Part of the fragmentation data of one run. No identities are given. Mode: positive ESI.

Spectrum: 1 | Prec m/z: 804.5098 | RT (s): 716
mass/charge	rel_int
173.1356	15
247.2086	18
283.2620	33
295.2070	13
297.2572	16
335.1017	17
457.1547	16
549.4075	14
557.2820	30
558.2850	18
579.3553	34
583.3016	15
606.4045	21
608.3923	13
635.5051	13
657.6037	17
683.4282	100
684.4189	68
685.4297	41
686.4332	34
688.2773	14
709.4568	48
710.4800	14
743.6015	14
787.4802	60
788.4902	44
801.6187	13
801.6884	17

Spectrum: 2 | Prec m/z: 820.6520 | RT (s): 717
mass/charge	rel_int
244.0330	5
253.1938	5
271.1014	5
307.2625	11
328.1484	6
393.1683	4
469.2188	6
475.2781	6
507.3320	4
517.4709	4
558.5285	6
599.4489	5
659.6096	4
661.5196	4
662.5449	4
691.4017	6
698.4354	7
706.5293	7
723.4534	5
750.6418	10
751.6393	5
764.6133	5
801.4950	6
802.5041	6
818.5208	6
818.6442	33
818.8407	7
820.6508	100

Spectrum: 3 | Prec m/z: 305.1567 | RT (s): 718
mass/charge	rel_int
198.0455	13
210.8820	5
220.8740	15
229.1297	19
253.9181	11
261.1426	19
262.2517	6
305.1553	100

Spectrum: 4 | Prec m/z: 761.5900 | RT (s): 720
mass/charge	rel_int
184.0723	52
184.1017	8
188.0609	7
197.1113	8
259.2334	7
282.2048	7
283.2610	10
284.2715	15
285.2837	7
299.0569	10
351.2673	8
402.3327	11
418.2633	10
431.3255	7
465.3914	7
492.4579	6
565.3448	6
591.9023	7
597.5452	7
632.5270	8
649.6026	8
671.5172	6
693.9867	7
706.1494	8
707.4541	6
759.5587	19
759.6843	7
761.5918	100

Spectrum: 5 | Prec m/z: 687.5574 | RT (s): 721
mass/charge	rel_int
201.0303	13
202.0391	8
205.1163	5
235.2411	6
263.0365	5
279.0794	7
282.2755	4
283.2419	5
319.1053	7
320.2239	4
323.1451	5
337.1014	6
422.2033	4
488.3617	4
505.3422	21
505.4467	5
506.3514	9
506.6841	5
547.3669	6
564.5144	7
573.4759	11
575.5000	7
626.4348	6
669.5530	9
684.6381	9
685.4337	100
685.5300	15
687.5539	85

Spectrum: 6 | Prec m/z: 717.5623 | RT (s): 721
mass/charge	rel_int
215.9539	4
237.0757	4
246.2326	4
269.2259	4
273.1909	4
282.2949	6
302.2040	6
321.2337	4
323.1778	4
356.1945	5
370.3022	6
375.2327	6
389.1902	4
391.1992	5
461.2046	6
464.9879	4
475.3024	6
493.2929	4
598.5388	4
618.4976	5
637.2609	4
683.5309	7
696.4635	4
714.4117	4
714.6188	5
715.5300	13
715.5953	11
717.5679	100

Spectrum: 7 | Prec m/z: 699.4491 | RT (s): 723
mass/charge	rel_int
168.0001	1
180.0903	1
204.0824	2
209.0097	2
243.2051	1
259.0363	1
279.0832	1
292.2243	1
359.0326	2
396.3093	1
402.2362	1
413.2727	1
416.2241	1
448.2324	1
467.3171	2
470.4012	2
529.3257	3
575.4901	2
576.5033	5
577.5192	2
598.4810	2
599.4902	3
667.1237	1
691.7688	1
696.6411	2
697.4372	4
697.5991	3
699.4486	100

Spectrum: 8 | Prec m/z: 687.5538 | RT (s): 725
mass/charge	rel_int
180.8986	7
242.2153	8
257.2175	5
263.2300	5
323.1408	17
377.3107	6
378.3169	6
421.2039	5
425.0452	5
427.2950	6
474.3869	5
490.1949	5
505.3342	32
506.3469	12
515.5267	5
523.2125	6
561.3661	6
575.5072	25
589.5049	6
603.4891	6
642.1065	6
659.4955	6
670.5317	10
671.5381	10
684.5162	8
685.4404	73
685.5499	21
687.5460	100

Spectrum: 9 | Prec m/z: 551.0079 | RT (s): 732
mass/charge	rel_int
168.9357	58
231.9561	58
308.9453	43
326.1397	48
367.4517	57
368.9624	54
369.9442	53
375.9948	60
377.4479	48
385.4651	57
394.9749	43
397.9644	60
398.9663	47
424.4410	80
432.0171	52
433.4581	49
440.8602	46
453.9799	100
456.5371	43
471.9878	62
472.9785	55
476.9565	45
481.9960	57
506.4897	45
509.9821	48
510.0035	60
519.9818	58

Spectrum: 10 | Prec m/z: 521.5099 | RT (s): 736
mass/charge	rel_int
210.8917	19
219.9453	21
256.1200	19
302.9584	21
312.9607	35
326.7789	22
357.9254	24
362.3604	22
369.3627	27
386.4769	100
386.9796	24
391.8114	23
395.4818	57
417.1548	28
423.4734	35
424.4672	52
431.4863	20
431.9146	24
433.4795	90
442.4804	61
451.4873	67
452.4071	19
473.9636	22
479.5077	24
480.4778	24
489.4933	32
498.4921	67
507.4979	36

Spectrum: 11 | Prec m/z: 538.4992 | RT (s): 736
mass/charge	rel_int
188.9181	51
214.9178	65
231.1169	40
232.9255	33
238.8650	29
254.9382	28
278.8345	33
349.0388	40
367.8875	40
376.4570	38
377.4656	93
380.0483	28
384.4699	54
392.9355	31
395.4837	100
404.4952	29
424.4840	63
433.4771	55
439.0825	32
442.4922	48
453.9550	31
458.5499	30
458.8760	35
500.1747	40
521.3815	36
525.5130	40
530.6352	33
535.1960	27

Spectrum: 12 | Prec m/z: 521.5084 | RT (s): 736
mass/charge	rel_int
214.9181	14
230.9353	12
258.1863	12
344.9030	11
365.9290	12
368.9770	14
377.9833	17
386.4771	100
386.7097	12
395.4791	46
395.7426	11
395.9810	16
404.4987	22
406.4887	11
414.4725	20
424.4744	45
424.9779	15
433.4848	21
440.9076	11
441.8324	16
442.4848	55
442.9862	15
448.1972	17
451.5119	15
480.5356	11
498.4923	26
507.4935	11
509.8941	22

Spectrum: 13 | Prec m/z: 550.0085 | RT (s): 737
mass/charge	rel_int
184.9550	48
227.9712	59
229.9159	46
233.1336	57
268.0013	53
288.0063	76
288.9714	47
342.8346	61
365.9926	54
372.7760	63
376.4533	49
379.2684	100
418.7316	59
419.3115	45
425.7578	56
432.4521	55
438.0627	52
441.4934	57
461.9752	48
462.9792	45
474.2353	56
498.4977	51
498.9939	48
504.7320	52
509.9991	55
513.1827	54
541.8999	53
545.9479	62

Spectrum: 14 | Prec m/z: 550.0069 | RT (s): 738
mass/charge	rel_int
330.9597	84
369.0218	83
377.4568	86
385.4651	78
395.2572	85
397.9620	76
408.7831	72
414.8423	67
416.5026	65
419.9031	68
423.4698	72
437.7552	84
441.9931	71
442.4783	76
446.1520	65
451.9793	67
454.9278	100
472.0323	81
477.6945	66
484.8129	75
498.4930	75
500.8481	72
509.9951	77
510.9866	67
512.1624	98
532.1273	75
541.1795	72
545.9456	72

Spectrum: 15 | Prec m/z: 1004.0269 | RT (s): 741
mass/charge	rel_int
214.9171	8
230.8962	19
234.8830	10
265.8645	10
268.0939	7
293.2563	9
295.2120	6
295.9113	8
311.2455	6
318.9150	10
432.1972	7
471.8743	8
516.9072	6
527.1990	8
585.6261	8
594.3285	8
767.9291	6
780.5558	9
821.1494	6
822.7133	8
854.7310	6
880.4004	7
921.9991	9
943.9907	100
944.9843	18
945.2490	6
945.9838	6
967.8425	6

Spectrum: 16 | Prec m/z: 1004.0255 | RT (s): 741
mass/charge	rel_int
202.8896	8
230.8933	11
248.9267	7
250.9431	9
266.9160	7
290.9316	6
331.8833	8
421.0319	6
525.8615	6
535.1285	7
593.1487	9
606.8542	6
628.7404	9
663.3289	6
686.6990	9
706.1630	8
761.2314	6
776.5425	6
841.0911	8
845.9904	7
877.7239	9
922.0031	11
925.0027	7
943.9897	100
944.2986	6
945.0085	11
955.2551	6
1001.9322	10

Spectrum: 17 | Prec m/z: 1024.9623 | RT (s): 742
mass/charge	rel_int
260.8858	11
342.9080	10
590.6924	17
640.2516	11
641.6259	12
677.9840	11
705.9998	11
742.0786	13
744.8857	10
780.8987	12
815.7003	14
847.0063	10
922.0178	28
923.0089	10
983.9386	30
985.8777	10
985.9350	24
986.9406	10
994.9714	11
1001.9432	100
1002.9627	12
1003.9388	37
1004.9392	35
1005.9617	20
1011.9279	29
1013.9737	17
1021.9556	10
1024.9501	30

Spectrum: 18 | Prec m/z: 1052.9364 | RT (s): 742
mass/charge	rel_int
209.9695	12
288.0801	19
302.8200	14
370.8705	12
412.8793	12
426.1851	17
438.8802	17
789.9836	22
811.6194	11
821.7003	12
922.0035	31
923.0059	12
979.9933	14
1005.9689	14
1006.9428	12
1009.9077	14
1011.9095	66
1011.9821	15
1012.9062	18
1013.9160	65
1029.9052	100
1029.9501	45
1030.9365	31
1031.9091	37
1047.9342	62
1048.0056	13
1049.9235	47
1050.9303	25

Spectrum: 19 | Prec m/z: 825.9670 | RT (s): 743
mass/charge	rel_int
262.9332	3
276.9142	5
350.2223	4
390.7650	4
454.9287	4
466.6820	5
478.6870	5
567.9398	4
611.0715	8
616.7487	5
630.5382	3
635.6130	3
660.7059	4
662.4128	5
663.6652	5
666.7073	7
673.9285	4
681.2606	3
700.7387	5
710.5913	4
716.5483	5
717.5951	3
717.7036	4
755.2837	5
789.9688	4
822.0248	9
823.0238	4
825.9623	100

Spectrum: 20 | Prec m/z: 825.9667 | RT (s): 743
mass/charge	rel_int
220.9791	5
246.9016	4
372.7722	5
400.9510	4
415.7814	5
428.7196	5
466.7724	3
476.8318	3
498.7354	2
592.6275	3
632.5915	4
635.1121	4
660.1248	5
677.9788	2
693.9309	7
694.0309	2
695.9301	3
709.5533	3
719.4034	5
722.5264	4
724.4962	4
727.8337	4
766.5253	5
790.0214	3
822.0148	11
823.0154	4
824.0429	5
825.9683	100

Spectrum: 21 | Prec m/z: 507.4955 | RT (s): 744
mass/charge	rel_int
214.9171	25
250.9118	33
258.8769	30
302.3386	24
302.8151	21
338.8386	18
353.2772	17
373.1626	27
374.7550	25
376.7482	19
386.4778	97
387.8236	65
392.7397	38
395.8008	19
399.4352	25
404.4947	24
414.9806	26
424.4795	100
425.7114	20
433.4801	63
442.4826	79
443.4957	21
448.9304	18
453.9512	25
474.7023	23
480.4939	31
498.6549	17

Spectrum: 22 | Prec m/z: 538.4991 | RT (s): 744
mass/charge	rel_int
246.8342	42
282.8111	49
289.1423	45
330.9705	49
381.6982	69
384.8525	43
386.2885	46
386.4755	100
389.4286	66
394.4259	50
395.4886	75
406.7753	45
406.9746	46
412.2944	50
421.2596	57
424.6623	47
424.7343	43
427.3602	43
427.7180	49
433.1287	57
451.4844	66
453.2357	58
458.1015	43
471.9811	71
478.1920	45
479.2119	47
479.4992	55
498.4888	51

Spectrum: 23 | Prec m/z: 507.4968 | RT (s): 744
mass/charge	rel_int
232.9305	17
272.8300	14
299.8970	16
302.0858	18
302.1546	22
324.3973	20
330.9668	14
354.7933	20
377.4642	19
377.9799	17
385.4744	15
386.4718	60
391.8711	18
395.4878	100
395.9940	17
404.4971	16
408.2651	25
410.7515	17
424.4810	43
425.4724	17
426.7799	17
433.4865	26
433.9779	17
442.4871	29
448.3892	17
451.4936	33
454.2506	19
480.4761	18

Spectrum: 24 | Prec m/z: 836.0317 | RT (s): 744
mass/charge	rel_int
246.9177	12
346.9768	15
359.0475	14
494.7802	14
510.4985	12
558.6479	14
574.7148	13
575.5024	15
577.9895	11
589.0443	11
624.5818	16
632.5383	15
633.0155	17
634.5516	16
645.6400	12
657.0789	12
660.7957	15
665.5052	15
682.5400	12
698.5834	16
711.4404	20
711.5504	14
712.8209	13
749.6061	16
808.0022	74
808.0847	16
810.0482	16
836.0351	100

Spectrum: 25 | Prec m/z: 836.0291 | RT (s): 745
mass/charge	rel_int
300.0578	8
392.8092	4
426.8176	14
492.6672	9
509.6813	6
520.5866	8
530.1477	16
532.0576	10
584.6851	7
593.2706	8
618.9035	19
622.6757	7
652.6571	5
659.2541	9
675.9639	12
693.9883	5
695.6548	6
709.5604	5
712.5920	8
743.4197	8
743.5693	7
807.9979	100
808.9493	5
808.9946	32
836.0319	71

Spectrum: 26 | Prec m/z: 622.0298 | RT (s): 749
mass/charge	rel_int
347.7878	7
352.7555	11
355.1814	14
372.2913	6
376.8629	15
390.8099	10
413.9805	12
454.1363	7
466.2145	8
468.7150	3
468.9829	4
475.9982	8
478.0085	7
480.7170	10
539.9985	12
540.0350	8
541.3781	8
552.3646	11
585.7955	10
603.5110	9
622.0233	100

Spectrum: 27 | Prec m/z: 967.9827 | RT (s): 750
mass/charge	rel_int
324.9455	6
509.9925	8
510.4861	5
696.2628	6
708.9352	8
749.9030	6
789.9955	6
809.2375	7
843.4572	7
853.5279	5
858.1326	6
858.8439	8
862.8219	5
895.6076	5
896.7924	6
897.2433	5
922.0108	100
923.0089	24
925.1926	5
926.9011	5
928.0632	6
940.6956	5
940.9785	6
949.9709	8
950.0024	8
951.0626	6
951.4517	5
967.9835	6

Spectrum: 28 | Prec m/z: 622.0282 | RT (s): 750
mass/charge	rel_int
270.9557	13
308.9742	12
370.8789	17
376.0608	7
393.9735	6
394.2460	7
400.8011	9
434.7229	10
438.8888	11
443.1389	11
455.8449	9
455.9838	8
457.3618	10
468.8087	13
474.8165	10
477.1023	11
478.9174	13
500.1598	10
521.5508	4
540.0120	15
541.0231	14
546.8276	8
550.2623	15
584.6979	8
622.0284	100

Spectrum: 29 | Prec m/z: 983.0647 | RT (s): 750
mass/charge	rel_int
233.9564	8
430.0820	6
536.6837	8
565.9556	8
593.7587	7
641.8127	13
644.4662	10
672.0594	5
695.6556	11
707.7904	6
733.1091	9
776.5941	10
790.0128	11
791.5571	5
795.5753	5
807.2909	16
823.3476	9
845.0392	5
887.4778	9
897.9270	5
915.9429	6
922.0199	100
923.0031	25
924.0093	11
935.9059	8
943.9879	5
950.9752	10
951.4521	8

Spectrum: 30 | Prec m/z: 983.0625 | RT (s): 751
mass/charge	rel_int
405.3197	7
420.3587	7
430.4297	5
448.8344	8
504.1578	4
636.8870	5
702.2190	6
730.6130	3
749.5125	4
765.9850	4
789.9886	9
792.2998	4
811.0043	4
818.8394	7
821.3074	6
828.9663	3
858.0626	4
897.6577	4
904.8395	3
911.2053	12
922.0134	100
923.0167	10
924.0200	4
943.9996	3
944.0481	3
945.9935	3
950.9720	11
961.5280	3

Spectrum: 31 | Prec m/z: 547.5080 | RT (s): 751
mass/charge	rel_int
220.0133	61
336.9819	66
379.1005	73
399.1233	33
432.8881	44
433.9327	40
433.9735	41
439.4753	100
441.4724	69
442.8537	61
444.6812	33
451.1996	55
451.5028	34
453.9530	54
471.9901	52
475.9375	64
482.1077	41
483.8667	52
493.9713	55
497.1165	50
519.9684	90
527.0096	40
545.9551	42

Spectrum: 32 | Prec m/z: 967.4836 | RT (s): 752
mass/charge	rel_int
448.9726	10
510.5012	11
529.0059	7
723.2489	11
729.2709	6
754.5138	5
761.9590	7
789.2432	7
790.0252	4
793.9658	5
802.5396	4
806.0561	5
812.5120	6
836.5624	6
880.9683	5
882.7636	8
899.1955	4
901.6917	4
922.0094	100
922.9951	14
923.9972	5
937.4263	4
948.9932	6
949.4703	7
950.0118	8
950.0521	9
950.9626	5
967.4894	7

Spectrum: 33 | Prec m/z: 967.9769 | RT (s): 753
mass/charge	rel_int
431.0532	8
597.8837	6
638.7914	6
652.5912	6
712.0146	5
726.7562	5
733.7777	6
741.7260	7
791.9846	7
801.1605	5
815.2789	9
823.0026	6
860.9899	5
863.7099	7
922.0156	100
923.0132	14
923.9186	6
924.0074	8
925.4115	6
926.9774	4
941.3432	6
948.2026	5
948.9448	5
949.5439	6
950.4417	5
950.8630	5
950.9618	4
955.3702	4

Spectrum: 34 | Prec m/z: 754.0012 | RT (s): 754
mass/charge	rel_int
225.0406	13
247.8903	6
270.7872	8
297.9646	5
373.0248	8
375.9166	11
393.0253	5
426.7266	6
444.6624	12
466.8428	4
524.1367	6
533.3251	5
534.1565	4
545.7319	9
556.8054	7
579.9405	4
581.9296	5
625.7883	4
660.0402	5
682.9430	5
690.3208	6
711.9542	100
712.9521	22
713.9664	12
714.2813	9
714.9635	11
715.9349	5
736.5942	6

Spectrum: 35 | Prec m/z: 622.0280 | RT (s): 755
mass/charge	rel_int
232.9259	12
293.9062	19
411.9767	7
415.9932	12
416.0573	11
418.9894	9
448.8231	16
448.9721	12
456.8265	13
480.9876	19
512.8879	12
520.9630	11
540.0192	17
564.8522	8
593.8789	5
605.6498	12
622.0336	100

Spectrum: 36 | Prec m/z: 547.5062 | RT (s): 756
mass/charge	rel_int
229.9271	68
233.8642	69
245.1199	66
303.1818	100
312.9639	36
350.2350	48
369.9970	68
372.8296	49
402.9422	81
417.8402	65
432.2215	55
439.9312	45
453.9491	51
454.9321	43
461.0612	52
485.0094	54
511.1598	53
532.1578	28
541.9026	34
545.9609	68

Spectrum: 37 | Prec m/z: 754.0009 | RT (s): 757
mass/charge	rel_int
319.9148	9
414.9231	9
425.3014	13
430.1637	8
431.9791	11
450.7692	10
479.3555	15
486.7667	13
496.7185	9
564.9625	9
579.8060	7
684.4361	13
697.6443	7
711.9521	100
712.9723	9
713.9519	37
713.9978	16
714.9529	6
718.4082	4

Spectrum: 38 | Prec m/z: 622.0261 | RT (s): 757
mass/charge	rel_int
248.9344	6
251.0516	10
257.9153	7
262.8404	9
267.9177	10
276.0137	9
397.9103	7
415.9643	9
433.0676	5
442.4220	8
457.9770	8
477.9943	10
486.2855	11
515.8086	8
536.6434	5
539.9882	9
558.0132	12
558.7472	5
583.1310	5
584.9796	7
622.0317	100

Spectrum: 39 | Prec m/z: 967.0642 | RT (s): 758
mass/charge	rel_int
440.3747	11
498.4884	7
507.5143	7
519.5011	5
544.8851	8
614.8422	7
615.7405	6
630.4624	5
653.7820	6
656.2204	5
662.9543	8
672.9980	5
673.9152	5
684.3945	4
692.9391	4
749.6581	7
752.4359	5
775.2175	4
789.7645	7
790.6477	6
806.6506	4
897.9122	6
902.4285	6
921.8264	5
922.0101	100
923.0081	9
923.0557	6
924.0983	5

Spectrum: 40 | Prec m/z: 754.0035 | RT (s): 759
mass/charge	rel_int
209.0258	10
292.9105	10
304.9026	5
400.8912	7
448.8495	14
460.0607	10
531.9523	7
571.8539	10
578.0369	11
579.9385	17
580.9398	6
592.7559	10
601.7720	7
611.4993	11
617.0607	4
631.6439	10
649.8860	12
653.9092	5
655.9874	8
699.8881	7
707.9979	10
711.8852	7
711.9540	100
712.1005	10
712.9526	26
713.9630	20

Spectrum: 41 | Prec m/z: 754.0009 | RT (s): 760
mass/charge	rel_int
276.9639	7
329.2260	8
345.0188	4
365.9271	7
469.9275	6
480.7737	7
483.7876	9
486.0790	4
539.7307	6
558.6827	3
563.9370	9
567.7532	7
579.9031	7
599.9553	7
605.9515	5
615.7001	6
618.1053	7
635.0273	4
643.6022	6
657.9333	4
671.9481	5
675.9751	6
711.9560	100
712.0135	9
712.9543	13
713.9446	29
715.9456	5
738.3578	7

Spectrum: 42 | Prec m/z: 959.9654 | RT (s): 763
mass/charge	rel_int
363.0287	8
369.8391	13
381.8417	13
434.9722	10
453.0182	5
498.9991	7
524.7253	9
564.7747	13
564.9561	9
580.8461	5
639.2225	10
654.7272	5
661.6248	7
677.9732	10
680.7307	6
700.0616	15
716.0502	7
740.8149	5
750.7151	9
787.9688	13
788.9077	5
808.0034	9
822.9625	7
872.6789	5
902.0204	8
922.0007	21
923.0264	6
957.9786	100

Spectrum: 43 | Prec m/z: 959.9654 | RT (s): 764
mass/charge	rel_int
407.9940	12
424.9830	10
442.4774	5
447.8131	9
466.8253	8
480.4701	18
482.9747	9
600.6356	9
600.7101	6
634.7282	6
638.7410	12
641.5030	7
657.9452	6
673.9653	13
686.6390	8
691.0035	9
698.7498	7
703.7204	5
715.5060	10
742.6774	7
794.8356	8
798.8270	9
808.7625	6
816.8058	9
827.9413	7
922.0325	9
923.0485	7
957.9872	100

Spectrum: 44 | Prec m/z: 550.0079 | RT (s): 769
mass/charge	rel_int
207.9641	69
258.0945	59
266.9126	48
387.0434	96
389.9710	81
395.8503	41
420.8258	66
421.4979	72
421.8600	56
425.9950	59
429.8696	50
476.7657	62
498.4881	100
509.9736	52
526.8494	87
532.0483	68

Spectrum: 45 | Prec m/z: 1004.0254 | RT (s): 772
mass/charge	rel_int
275.1376	4
323.1235	6
465.7750	5
552.5095	5
644.7522	4
687.0983	5
739.8723	6
747.7604	3
758.8079	6
775.6730	5
778.2333	4
826.2513	4
845.3690	6
851.7141	5
872.5215	3
875.0190	3
882.0020	4
893.2599	7
893.9401	5
904.9576	5
921.8956	4
922.0224	9
922.9856	4
940.9556	4
943.9911	100
944.9921	29
947.0025	7
952.7137	4

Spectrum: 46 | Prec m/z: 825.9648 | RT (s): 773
mass/charge	rel_int
510.7578	5
512.6627	4
561.9390	3
583.2927	4
617.1000	2
632.3857	4
638.9755	3
694.7393	6
695.6132	3
723.6683	3
762.9897	4
822.0189	4
825.9705	100

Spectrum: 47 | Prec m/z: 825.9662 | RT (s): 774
mass/charge	rel_int
224.9313	4
442.7057	3
448.8392	3
522.4301	2
565.7776	2
614.9493	1
624.7394	3
652.9317	2
690.0171	2
693.9377	3
696.7000	1
793.9511	1
794.8713	3
822.0165	8
825.9683	100

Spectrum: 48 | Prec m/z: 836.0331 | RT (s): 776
mass/charge	rel_int
232.9800	9
280.8264	4
337.1025	10
418.8722	9
462.9271	6
510.9997	5
563.9828	7
586.8954	9
614.7588	8
627.3053	9
646.6596	9
658.9364	6
665.8494	6
675.9673	8
723.4479	9
776.8473	8
779.1666	7
807.9980	100
809.0110	3
809.2985	6
810.0369	5
817.3116	9
836.0294	65

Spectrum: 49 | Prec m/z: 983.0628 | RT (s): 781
mass/charge	rel_int
306.0485	10
418.3893	9
590.0997	9
710.6678	5
721.8274	4
780.0998	7
803.4874	8
830.0148	7
855.5117	4
873.0307	5
902.0063	8
915.9095	7
921.9057	5
922.0043	100
923.0082	13
923.0556	5
924.0153	5
943.9954	21
945.0146	7

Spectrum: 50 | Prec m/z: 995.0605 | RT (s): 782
mass/charge	rel_int
234.0784	16
428.9196	23
429.9085	15
512.7147	8
541.6459	7
564.0927	8
641.7938	9
680.9192	8
688.6413	8
715.3585	15
716.6769	7
766.6910	11
767.6389	13
776.6779	11
790.9922	6
791.2490	13
820.5724	6
852.6154	8
918.6006	6
920.2424	8
921.9144	11
922.0105	100
922.2670	9
922.4205	21
923.0089	16

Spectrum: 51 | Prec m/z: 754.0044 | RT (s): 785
mass/charge	rel_int
363.0276	14
364.9597	15
397.1219	14
424.4623	10
521.3779	10
532.8693	7
546.7742	9
548.8784	5
554.0755	12
579.9324	7
595.6956	5
603.7638	19
626.6320	6
652.8571	11
711.9525	100
712.9509	5
713.9496	23
714.8479	10
714.9609	13

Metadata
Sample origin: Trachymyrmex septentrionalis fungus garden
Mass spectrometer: maXis
Study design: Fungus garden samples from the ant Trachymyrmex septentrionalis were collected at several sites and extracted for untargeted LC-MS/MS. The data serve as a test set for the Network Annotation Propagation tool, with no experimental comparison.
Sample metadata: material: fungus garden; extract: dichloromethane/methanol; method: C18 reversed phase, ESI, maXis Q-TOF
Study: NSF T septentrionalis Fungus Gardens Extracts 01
